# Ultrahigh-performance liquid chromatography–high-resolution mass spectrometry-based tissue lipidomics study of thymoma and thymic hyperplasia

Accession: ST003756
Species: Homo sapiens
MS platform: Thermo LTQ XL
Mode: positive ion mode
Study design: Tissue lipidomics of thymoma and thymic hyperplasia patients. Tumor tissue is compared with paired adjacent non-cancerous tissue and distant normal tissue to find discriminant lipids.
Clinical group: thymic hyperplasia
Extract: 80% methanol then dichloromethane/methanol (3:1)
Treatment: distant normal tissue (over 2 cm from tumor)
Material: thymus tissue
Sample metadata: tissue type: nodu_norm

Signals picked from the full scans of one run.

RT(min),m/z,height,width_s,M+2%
17.27,794.759,7.3e3,11,-
17.27,617.993,5.1e3,10,-
17.27,226.210,4.7e3,8,-
17.27,871.714,4.5e3,9,-
17.27,241.405,4.3e3,12,-
17.27,232.714,4.0e3,8,-
17.27,190.740,3.7e3,10,-
17.28,923.742,1.4e4,10,27
17.28,881.824,1.3e4,6,-
17.28,1128.925,1.0e4,9,35
17.28,225.958,6.7e3,6,-
17.28,198.698,5.5e3,5,-
17.28,965.606,5.0e3,18,-
17.30,902.854,2.1e4,10,-
17.30,904.867,1.3e4,9,-
17.30,897.728,1.1e4,10,-
17.30,930.883,9.2e3,11,-
17.30,850.821,8.3e3,8,-
17.30,960.891,6.2e3,9,-
17.30,858.790,5.9e3,8,-
17.30,905.868,5.9e3,10,-
17.30,905.800,5.0e3,4,-
17.30,1154.944,3.8e3,9,-
17.31,855.739,1.1e4,10,-
17.31,198.696,7.8e3,10,-
17.31,520.338,5.6e3,10,-
17.33,502.291,2.8e4,8,-
17.33,724.525,8.2e3,8,-
17.35,784.751,7.4e3,11,-
17.38,700.525,2.1e4,8,9
17.38,726.541,1.3e4,7,-
17.38,880.801,5.6e3,15,-
17.38,982.877,5.2e3,17,-
17.40,866.816,6.6e4,8,13
17.40,918.845,6.2e4,8,17
17.40,167.154,4.8e4,4,-
17.40,916.829,2.4e4,10,-
17.40,944.860,2.0e4,7,16
17.40,860.804,4.3e3,9,-
17.42,862.818,5.0e3,12,-
17.45,857.754,1.8e4,7,21
17.45,873.728,5.4e3,13,-
17.45,970.875,4.7e3,14,-
17.47,145.169,5.6e4,45,-
17.47,834.789,6.0e3,10,-
17.48,852.833,5.3e3,18,-
17.50,100.538,6.8e4,3,-
17.50,102.129,9.6e3,5,-
17.52,925.758,6.3e3,9,-
17.52,1130.943,4.7e3,6,-
17.52,880.788,4.0e3,13,-
17.54,100.650,5.9e4,7,-
17.54,103.653,5.8e4,7,-
17.54,100.762,4.0e4,6,-
17.54,103.764,3.2e4,7,-
17.54,909.784,1.8e4,8,17
17.54,103.429,1.8e4,7,-
17.54,881.858,5.8e3,5,-
17.55,883.770,1.1e4,8,-
17.55,1156.957,3.7e3,9,-
17.59,984.891,1.4e4,8,-
17.60,502.290,2.1e4,7,-
17.60,752.556,8.7e3,8,-
17.62,116.143,6.7e4,37,-
17.62,702.540,5.6e3,7,-
17.64,728.556,2.9e4,7,10
17.64,480.306,1.0e4,8,-
17.64,890.850,3.7e3,13,-
17.66,894.845,2.0e4,13,-
17.66,947.879,9.4e3,11,-
17.66,836.804,4.3e3,8,-
17.69,920.860,2.3e4,9,-
17.71,100.986,3.3e4,7,-
17.71,101.098,1.8e4,5,-
17.71,885.785,1.2e4,13,15
17.73,880.862,4.4e3,4,-
17.73,806.793,4.4e3,5,-
17.76,934.908,3.7e3,9,-
17.80,958.876,3.3e4,7,-
17.80,986.908,3.3e4,6,-
17.80,100.762,2.1e4,6,-
17.80,103.877,1.8e4,6,-
17.80,100.874,1.0e4,5,-
17.82,103.988,8.9e3,5,-
17.82,911.800,8.0e3,5,-
17.83,1012.923,6.1e3,7,-
17.85,480.306,5.5e3,7,-
17.85,730.570,4.1e3,7,-
